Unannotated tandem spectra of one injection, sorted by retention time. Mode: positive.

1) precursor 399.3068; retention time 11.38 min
399.3081 = 100%; 397.2186 = 5%; 397.1818 = 4%; 209.0734 = 11%; 197.0750 = 7%; 137.0578 = 7%; 123.0396 = 6%; 121.0640 = 5%

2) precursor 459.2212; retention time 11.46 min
457.3507 = 100%; 457.2490 = 5%; 269.1357 = 8%; 251.1247 = 9%; 237.1087 = 7%; 197.0773 = 9%; 195.0959 = 7%; 181.0791 = 7%; 137.0572 = 9%; 123.0401 = 16%

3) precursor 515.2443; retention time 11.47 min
513.2656 = 52%; 279.1149 = 30%; 237.1092 = 58%; 235.1298 = 45%; 207.0976 = 40%; 197.0746 = 70%; 195.0985 = 59%; 181.0833 = 100%; 179.0653 = 37%; 123.0408 = 45%

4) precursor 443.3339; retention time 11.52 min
443.3332 = 100%; 351.1757 = 4%; 235.1311 = 3%; 209.0776 = 5%; 195.0998 = 3%; 181.0788 = 5%; 179.1044 = 6%; 177.0863 = 5%; 123.0393 = 11%

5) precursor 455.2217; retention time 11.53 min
453.2501 = 47%; 267.1164 = 42%; 253.1052 = 30%; 237.1085 = 58%; 221.1155 = 40%; 209.0757 = 100%; 195.1006 = 34%; 181.0517 = 40%; 137.0552 = 48%; 123.0389 = 44%

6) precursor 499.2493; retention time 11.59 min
295.1544 = 42%; 251.1247 = 56%; 237.1051 = 43%; 223.0952 = 41%; 209.0729 = 58%; 197.0747 = 51%; 195.1014 = 50%; 137.0571 = 40%; 123.0401 = 100%; 89.0602 = 40%

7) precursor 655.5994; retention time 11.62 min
655.6008 = 100%; 295.1552 = 3%; 255.1217 = 3%; 237.1066 = 4%; 211.0889 = 3%; 209.0784 = 3%; 205.0813 = 3%; 197.0783 = 3%; 181.0843 = 3%; 123.0411 = 5%

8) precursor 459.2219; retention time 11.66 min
457.3474 = 100%; 269.1337 = 6%; 255.1145 = 6%; 253.1379 = 6%; 197.0772 = 13%; 181.0816 = 8%; 179.0638 = 6%; 151.0721 = 7%; 137.0553 = 6%; 123.0381 = 7%

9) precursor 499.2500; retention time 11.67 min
309.1334 = 55%; 253.1424 = 58%; 238.1099 = 45%; 237.1112 = 100%; 209.0823 = 43%; 195.0951 = 62%; 193.0801 = 47%; 181.0821 = 53%; 137.0558 = 71%; 123.0391 = 54%

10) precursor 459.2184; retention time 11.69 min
457.3490 = 100%; 457.2726 = 7%; 255.1211 = 5%; 251.1212 = 5%; 197.0748 = 9%; 181.0812 = 4%; 179.0732 = 5%; 123.0413 = 10%

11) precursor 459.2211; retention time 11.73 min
457.3508 = 100%; 385.1906 = 4%; 295.1539 = 6%; 267.1180 = 4%; 195.0966 = 5%; 181.0815 = 7%; 179.1046 = 6%; 138.0610 = 5%; 123.0408 = 15%

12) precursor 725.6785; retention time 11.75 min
725.6789 = 100%; 723.4735 = 14%; 686.4310 = 10%; 685.4321 = 39%; 607.3849 = 6%; 309.1333 = 6%; 267.1201 = 6%; 235.1342 = 5%; 137.0560 = 7%; 123.0394 = 10%

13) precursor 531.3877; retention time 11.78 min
531.3866 = 100%; 529.4562 = 8%; 529.2684 = 6%; 255.1185 = 6%; 211.0945 = 6%; 197.0781 = 5%; 181.0836 = 5%; 137.0558 = 4%; 123.0409 = 13%

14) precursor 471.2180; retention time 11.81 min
255.1194 = 44%; 237.1107 = 66%; 211.0950 = 39%; 193.0813 = 49%; 181.0797 = 41%; 179.0657 = 36%; 123.0399 = 100%

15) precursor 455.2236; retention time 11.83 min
267.1227 = 44%; 225.0715 = 43%; 211.0940 = 46%; 209.0758 = 100%; 195.0993 = 59%; 193.0833 = 42%; 183.0642 = 51%; 181.0841 = 74%; 137.0562 = 60%; 123.0411 = 80%

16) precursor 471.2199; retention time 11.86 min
469.3074 = 67%; 311.1470 = 62%; 267.1159 = 85%; 223.0900 = 61%; 209.0787 = 91%; 197.0790 = 49%; 195.0985 = 83%; 181.0791 = 69%; 123.0397 = 100%; 82.9425 = 58%

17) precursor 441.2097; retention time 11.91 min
255.1189 = 42%; 237.1142 = 45%; 223.0943 = 53%; 197.0760 = 41%; 195.0999 = 40%; 193.0811 = 54%; 181.0871 = 43%; 179.0678 = 57%; 137.0548 = 44%; 123.0402 = 100%

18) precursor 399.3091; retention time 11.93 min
399.3069 = 100%; 237.1120 = 6%; 209.0784 = 9%; 197.0800 = 5%; 193.0830 = 8%; 191.0653 = 5%; 183.0581 = 6%; 137.0557 = 7%; 123.0420 = 21%; 121.0643 = 8%

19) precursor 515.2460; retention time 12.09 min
513.2730 = 34%; 255.1225 = 36%; 251.1304 = 26%; 237.1079 = 31%; 211.0938 = 32%; 197.0750 = 26%; 195.0987 = 33%; 163.0716 = 27%; 137.0560 = 36%; 123.0400 = 100%

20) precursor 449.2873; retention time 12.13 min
449.2860 = 100%; 184.8901 = 5%; 158.9619 = 4%; 107.9664 = 8%; 90.9758 = 11%

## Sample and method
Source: Homo sapiens
Acquired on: maXis
Treatment: storage in freezer for 3 months
Material: urine
Data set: Urine Storage Study 5.16.22
Keywords: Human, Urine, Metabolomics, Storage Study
